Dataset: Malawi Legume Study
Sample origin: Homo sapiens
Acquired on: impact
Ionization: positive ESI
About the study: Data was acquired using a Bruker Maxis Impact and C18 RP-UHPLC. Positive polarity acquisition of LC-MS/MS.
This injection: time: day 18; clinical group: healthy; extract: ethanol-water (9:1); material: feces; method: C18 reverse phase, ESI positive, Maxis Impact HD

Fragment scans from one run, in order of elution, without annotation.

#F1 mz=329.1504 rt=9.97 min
149.0593 ... 100
262.2500 ... 26
191.0136 ... 22
207.1275 ... 21
208.0969 ... 20
90.9737 ... 19
327.3730 ... 18
327.1686 ... 18
283.1332 ... 16
286.1534 ... 16
150.0557 ... 15
166.1170 ... 15
199.1009 ... 15
148.0087 ... 14
263.9414 ... 13
269.9905 ... 13
290.1107 ... 13
158.9623 ... 12
181.0839 ... 12
263.1366 ... 12
276.0378 ... 12
111.0424 ... 11

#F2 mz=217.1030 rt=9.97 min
217.1045 ... 100
90.9779 ... 8
80.9479 ... 7
149.0988 ... 4
176.0992 ... 3
148.0054 ... 3
119.0575 ... 2
189.1117 ... 2
135.0556 ... 2

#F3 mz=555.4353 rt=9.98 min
555.4337 ... 100
327.2278 ... 50
553.3548 ... 20
273.1846 ... 16
553.8453 ... 15
552.6262 ... 13
158.9628 ... 8
226.9600 ... 7
87.0437 ... 7
370.2018 ... 6
249.1147 ... 6
283.1066 ... 6
299.1439 ... 6
182.1002 ... 5
216.9273 ... 5
443.9540 ... 5
99.0839 ... 5
275.1837 ... 5
381.2652 ... 5
407.2207 ... 5
530.3479 ... 5
553.1768 ... 5

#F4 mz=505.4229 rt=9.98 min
503.2843 ... 100
505.4270 ... 28
458.2680 ... 10
457.2763 ... 8
503.3487 ... 7
298.9781 ... 7
87.0429 ... 7
413.0415 ... 7
195.9725 ... 6
110.0743 ... 6
399.9728 ... 6
475.2589 ... 6
177.0112 ... 6
341.2087 ... 5
185.0791 ... 5
134.9997 ... 5
191.0043 ... 4
317.1347 ... 4
479.3080 ... 4
419.2672 ... 4
420.1966 ... 4
321.1923 ... 4

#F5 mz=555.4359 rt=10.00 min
555.4353 ... 100
327.2276 ... 62
273.1821 ... 29
553.3474 ... 20
553.8411 ... 13
553.2986 ... 11
274.1869 ... 8
552.6388 ... 8
328.2186 ... 7
197.1255 ... 5
327.1793 ... 4
263.9733 ... 4
509.1422 ... 4
226.9420 ... 3
553.4226 ... 3
115.0793 ... 3
551.4460 ... 3
463.1011 ... 3
257.0045 ... 3
299.1857 ... 3
535.4759 ... 3
509.2525 ... 3

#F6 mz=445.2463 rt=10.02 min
443.3327 ... 100
315.0888 ... 34
399.2383 ... 25
389.1695 ... 19
255.1189 ... 17
443.2267 ... 16
195.1074 ... 13
158.9599 ... 12
308.9328 ... 12
263.9679 ... 10
259.0254 ... 10
333.0988 ... 10
262.0311 ... 10
294.2620 ... 10
80.9373 ... 8
161.1177 ... 8
237.1063 ... 8
344.3253 ... 8
124.0853 ... 7
179.0678 ... 7
242.0003 ... 7
278.0439 ... 7

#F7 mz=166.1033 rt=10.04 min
124.0869 ... 100
125.0714 ... 11
148.0892 ... 5
123.0929 ... 3

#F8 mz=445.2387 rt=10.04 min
445.2373 ... 100
443.3317 ... 52
389.1681 ... 16
426.2190 ... 5
443.2174 ... 5
166.0736 ... 5
389.1140 ... 5
341.1982 ... 5
137.0183 ... 5
171.9994 ... 5
265.1138 ... 5
285.1151 ... 5
403.1868 ... 5
231.0449 ... 4
101.0716 ... 4
337.0966 ... 4
87.9762 ... 4
300.1249 ... 4
177.0298 ... 4
315.1073 ... 4
158.9815 ... 4
179.0636 ... 4

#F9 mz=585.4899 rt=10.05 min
585.4875 ... 100
582.3687 ... 46
582.8630 ... 21
583.4022 ... 19
582.4592 ... 16
325.2110 ... 13
583.3312 ... 9
415.1910 ... 7
324.6855 ... 7
566.5450 ... 7
583.5204 ... 7
583.2575 ... 6
111.0792 ... 6
554.3641 ... 6
574.3837 ... 6
184.9793 ... 5
245.2243 ... 5
386.2308 ... 5
100.1135 ... 5
583.4549 ... 5
337.0949 ... 5
454.2736 ... 5

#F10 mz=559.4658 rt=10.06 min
559.4703 ... 100
515.3234 ... 31
556.3658 ... 25
557.2620 ... 18
87.0455 ... 15
557.2988 ... 12
547.6685 ... 10
184.0878 ... 9
195.0968 ... 9
312.1487 ... 9
88.0430 ... 9
98.0844 ... 9
557.4410 ... 9
359.0708 ... 8
369.2195 ... 8
257.2297 ... 8
556.4319 ... 8
101.0718 ... 8
263.2286 ... 8
412.1565 ... 7
497.3047 ... 7
153.1607 ... 7

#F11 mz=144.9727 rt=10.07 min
121.9655 ... 100
131.9616 ... 11
123.9635 ... 8

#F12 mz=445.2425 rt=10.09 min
445.2387 ... 100
443.3347 ... 50
443.2242 ... 12
443.2980 ... 12
197.0910 ... 6
341.1892 ... 6
389.1632 ... 6
399.2322 ... 5
191.0699 ... 4
277.0494 ... 4
344.1721 ... 4
315.1004 ... 4
371.1475 ... 4
257.0769 ... 4
335.1141 ... 4
172.9608 ... 4
259.0289 ... 4
152.9642 ... 4
111.1181 ... 3
174.0084 ... 3
399.9041 ... 3
172.9799 ... 3

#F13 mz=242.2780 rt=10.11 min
175.0411 ... 100
155.0729 ... 90
90.9739 ... 85
208.1363 ... 78
225.1157 ... 66
107.9517 ... 63
162.1050 ... 61
85.0987 ... 56
87.9782 ... 51
160.0856 ... 49

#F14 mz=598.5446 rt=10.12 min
347.2574 ... 100
279.2294 ... 77
263.9594 ... 56
325.2707 ... 53
532.4211 ... 47
504.9258 ... 42
531.4364 ... 42
195.9677 ... 36
337.1021 ... 29
235.9624 ... 29
226.9545 ... 24
504.9579 ... 24
177.1165 ... 24
193.0514 ... 22
338.1137 ... 22
376.2071 ... 22
596.3742 ... 22
386.9619 ... 21
324.2148 ... 20
389.3155 ... 20
594.8729 ... 20
395.9667 ... 19

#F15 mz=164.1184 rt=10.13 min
124.0857 ... 100
164.1165 ... 57
148.0859 ... 35
90.9765 ... 8
121.0882 ... 8
83.0593 ... 7
114.0669 ... 7
125.1058 ... 6
146.0520 ... 6
149.0945 ... 5
84.0339 ... 5
82.0628 ... 4
106.0681 ... 4

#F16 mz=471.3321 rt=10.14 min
471.3286 ... 100
337.1076 ... 31
87.9768 ... 9
336.9803 ... 9
147.0038 ... 7
226.9618 ... 7
301.0127 ... 7
469.2708 ... 6
468.2166 ... 6
234.0237 ... 6
336.1299 ... 6
427.2363 ... 5
337.8784 ... 5
181.0805 ... 5
192.0357 ... 5
209.1245 ... 4
330.8964 ... 4
401.0073 ... 4
135.0050 ... 4
241.1024 ... 4
123.0443 ... 4
108.0881 ... 4

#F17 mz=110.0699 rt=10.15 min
110.0710 ... 100
97.0092 ... 7
108.5169 ... 6

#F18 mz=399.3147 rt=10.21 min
397.1876 ... 100
90.9763 ... 91
382.0557 ... 82
397.3008 ... 82
125.0571 ... 73
267.1052 ... 73
190.0177 ... 64
296.2590 ... 59
397.2175 ... 57
262.9282 ... 52
197.0814 ... 50
241.9841 ... 50
273.1272 ... 50
311.1823 ... 50
226.9314 ... 48
246.9556 ... 48
354.2371 ... 48
135.0001 ... 45
341.1879 ... 45
176.0237 ... 43
223.0910 ... 41
133.9735 ... 39

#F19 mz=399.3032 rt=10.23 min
399.3068 ... 100
397.1755 ... 14
158.9647 ... 7
397.2902 ... 7
337.0960 ... 6
397.3215 ... 5
267.1169 ... 5
318.9945 ... 4
182.9796 ... 4
193.0285 ... 4
147.0152 ... 4
180.1035 ... 4
211.0961 ... 3
226.9541 ... 3
149.0410 ... 3
101.0702 ... 3
195.9704 ... 3
295.8891 ... 3
313.1594 ... 3
123.0370 ... 3
253.1079 ... 3
291.1631 ... 3

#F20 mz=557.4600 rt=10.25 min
554.4261 ... 100
554.3517 ... 89
554.8465 ... 71
555.2645 ... 56
555.2919 ... 54
87.0430 ... 51
555.3309 ... 48
330.2569 ... 40
513.3411 ... 39
162.9986 ... 37
377.9334 ... 37
512.2332 ... 37
555.3727 ... 37
329.1992 ... 36
385.1557 ... 36
470.3012 ... 36
554.5383 ... 34
181.1223 ... 31
337.1126 ... 31
526.0831 ... 31
90.9755 ... 30
319.2130 ... 30

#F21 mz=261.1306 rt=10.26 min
261.1290 ... 100
90.9733 ... 12
125.0296 ... 8
126.0260 ... 7
161.0784 ... 5
85.0654 ... 4
220.1562 ... 4
178.1190 ... 4
233.8939 ... 3

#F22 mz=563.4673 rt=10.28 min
561.3245 ... 100
563.4592 ... 28
560.5248 ... 24
560.3850 ... 15
561.5185 ... 11
515.3157 ... 10
284.1685 ... 7
430.9082 ... 7
258.0031 ... 6
457.2727 ... 6
174.9533 ... 5
294.9296 ... 5
457.2477 ... 5
236.1362 ... 5
310.3357 ... 5
560.6538 ... 5
258.9808 ... 5
337.0964 ... 5
389.3217 ... 5
446.3296 ... 5
525.0052 ... 5
90.9760 ... 4

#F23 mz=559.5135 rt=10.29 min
559.5140 ... 100
557.3717 ... 7
87.0441 ... 5
327.0648 ... 4
226.9540 ... 3
329.2503 ... 3
163.0085 ... 3
296.1496 ... 3
556.9128 ... 3
210.9968 ... 3
213.0763 ... 3
557.4449 ... 3
537.9785 ... 3
216.9246 ... 2
556.3566 ... 2
244.1669 ... 2
515.3310 ... 2
215.9990 ... 2
369.1272 ... 2
135.1153 ... 2
203.1232 ... 2
307.1866 ... 2

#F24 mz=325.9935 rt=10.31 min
90.9763 ... 100
158.9669 ... 39
197.0860 ... 24
87.9798 ... 23
191.0155 ... 15
170.0257 ... 12
238.8497 ... 12
253.1062 ... 12
122.9817 ... 11
87.0399 ... 10
107.0846 ... 10
148.0101 ... 10
184.0687 ... 10
193.0791 ... 10
147.0943 ... 9
190.9717 ... 9
195.1050 ... 9
272.1034 ... 9
136.0519 ... 8
172.9843 ... 8
185.1080 ... 8
159.9717 ... 8

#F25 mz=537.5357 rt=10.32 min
282.2784 ... 100
537.5298 ... 84
299.3015 ... 49
281.2912 ... 38
283.2825 ... 31
226.9525 ... 19
158.9636 ... 15
300.3080 ... 15
282.2329 ... 14
168.0376 ... 13
535.2068 ... 12
163.0993 ... 12
233.0247 ... 11
388.1990 ... 11
234.0298 ... 10
330.0546 ... 10
226.9149 ... 9
367.1899 ... 9
393.2425 ... 9
403.2829 ... 9
487.3513 ... 9
535.3232 ... 9

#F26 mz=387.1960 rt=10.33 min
387.1991 ... 100
385.2570 ... 34
385.1858 ... 11
283.1440 ... 7
169.0314 ... 7
255.1187 ... 6
385.2207 ... 6
181.0869 ... 5
258.9992 ... 5
342.1914 ... 5
87.9777 ... 5
152.0068 ... 5
184.9821 ... 5
186.2190 ... 4
121.0650 ... 4
385.1486 ... 4
81.0298 ... 4
195.0876 ... 4
260.0051 ... 4
90.9751 ... 3
184.8881 ... 3
197.1129 ... 3

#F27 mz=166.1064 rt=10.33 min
124.0858 ... 100
125.0801 ... 18
148.0851 ... 7
83.0596 ... 7
81.0447 ... 4
149.0790 ... 4

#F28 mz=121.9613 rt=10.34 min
82.0659 ... 100
80.9422 ... 79

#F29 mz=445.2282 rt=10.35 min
443.3312 ... 100
389.1707 ... 28
399.2501 ... 21
443.2844 ... 13
443.1958 ... 13
443.2459 ... 13
333.1126 ... 12
170.0328 ... 12
315.1193 ... 11
315.0833 ... 10
137.1776 ... 10
393.1910 ... 10
260.0344 ... 9
387.7294 ... 9
100.1107 ... 9
78.8847 ... 8
351.1059 ... 8
443.4088 ... 8
181.0840 ... 7
341.1847 ... 7
389.1239 ... 7
195.9665 ... 7

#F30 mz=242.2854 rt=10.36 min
242.2820 ... 100
133.0629 ... 9
226.1228 ... 8
167.1071 ... 7
173.9918 ... 7
184.0956 ... 6
195.9668 ... 6
173.0782 ... 5
215.1272 ... 5

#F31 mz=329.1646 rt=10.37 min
90.9769 ... 100
327.2555 ... 77
158.9667 ... 73
327.1823 ... 59
149.0573 ... 53
183.0593 ... 53
197.0817 ... 47
327.1571 ... 46
148.0093 ... 45
191.9019 ... 32
149.0239 ... 29
208.1136 ... 29
144.9878 ... 27
284.1568 ... 27
178.9994 ... 26
246.1997 ... 26
185.0840 ... 25
137.0512 ... 24
191.0139 ... 24
195.9738 ... 24
284.0462 ... 24
213.9679 ... 23

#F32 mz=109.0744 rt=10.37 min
109.0745 ... 100
108.0785 ... 10
108.0580 ... 6
108.5155 ... 5

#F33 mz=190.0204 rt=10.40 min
104.0075 ... 100
105.0026 ... 30
87.9753 ... 25
147.0103 ... 16
107.0571 ... 15
121.9760 ... 13
149.1021 ... 10
131.0777 ... 9
173.0813 ... 9
174.1070 ... 9
108.0804 ... 9
147.0830 ... 7
134.0725 ... 7
159.0188 ... 7
148.0136 ... 6
148.0824 ... 6

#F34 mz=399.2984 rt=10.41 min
397.2968 ... 100
226.9465 ... 87
331.1151 ... 86
147.0195 ... 85
397.2094 ... 69
269.1375 ... 60
376.9559 ... 57
195.9718 ... 47
283.2637 ... 47
233.0042 ... 44
397.1154 ... 43
211.0846 ... 42
297.1762 ... 40
323.8972 ... 39
90.9762 ... 38
351.1469 ... 38
306.9159 ... 36
223.0903 ... 33
233.0226 ... 33
235.9616 ... 33
252.1207 ... 32
263.9664 ... 32

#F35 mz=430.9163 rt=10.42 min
226.9521 ... 100
158.9643 ... 67
429.2843 ... 52
90.9777 ... 45
428.3082 ... 18
235.9630 ... 17
162.9958 ... 15
365.1371 ... 15
133.0635 ... 13
252.0104 ... 13
295.9043 ... 12
428.2679 ... 12
252.0418 ... 11
205.1234 ... 10
289.1106 ... 10
158.9213 ... 9
427.1366 ... 9
234.0255 ... 9
87.9809 ... 8
191.0122 ... 8
260.9560 ... 8
100.1146 ... 8

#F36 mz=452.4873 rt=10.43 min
452.4830 ... 100
99.0848 ... 13
349.1636 ... 12
411.2643 ... 12
191.0118 ... 11
158.9669 ... 9
404.9954 ... 9
80.9332 ... 8
144.1403 ... 8
87.9784 ... 8
316.1929 ... 8
226.8647 ... 8
285.9835 ... 8
391.2070 ... 8
256.2675 ... 7
268.1658 ... 7
288.1649 ... 7
337.1823 ... 7
94.0644 ... 7
191.0642 ... 7
450.2724 ... 7
190.0135 ... 7

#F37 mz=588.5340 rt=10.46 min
588.5402 ... 100
368.9544 ... 17
417.0069 ... 16
191.0170 ... 15
279.1551 ... 14
494.8912 ... 14
387.0450 ... 13
496.8955 ... 13
181.0860 ... 13
518.9755 ... 13
201.1067 ... 12
404.1595 ... 12
205.0578 ... 12
245.0781 ... 12
263.9555 ... 11
147.0146 ... 11
237.1113 ... 11
199.1399 ... 10
516.3352 ... 10
585.2784 ... 10
501.0875 ... 10
245.1049 ... 9

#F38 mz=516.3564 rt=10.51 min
516.3582 ... 100
263.9579 ... 33
137.0619 ... 28
329.1693 ... 27
513.7845 ... 27
513.2266 ... 26
325.1653 ... 25
170.0289 ... 23
331.9455 ... 23
365.1510 ... 22
253.9506 ... 22
233.1137 ... 21
385.1879 ... 20
227.1279 ... 20
371.0078 ... 20
377.1924 ... 20
270.0096 ... 19
289.1447 ... 19
357.2057 ... 19
427.2548 ... 18
452.1385 ... 18
183.0526 ... 17
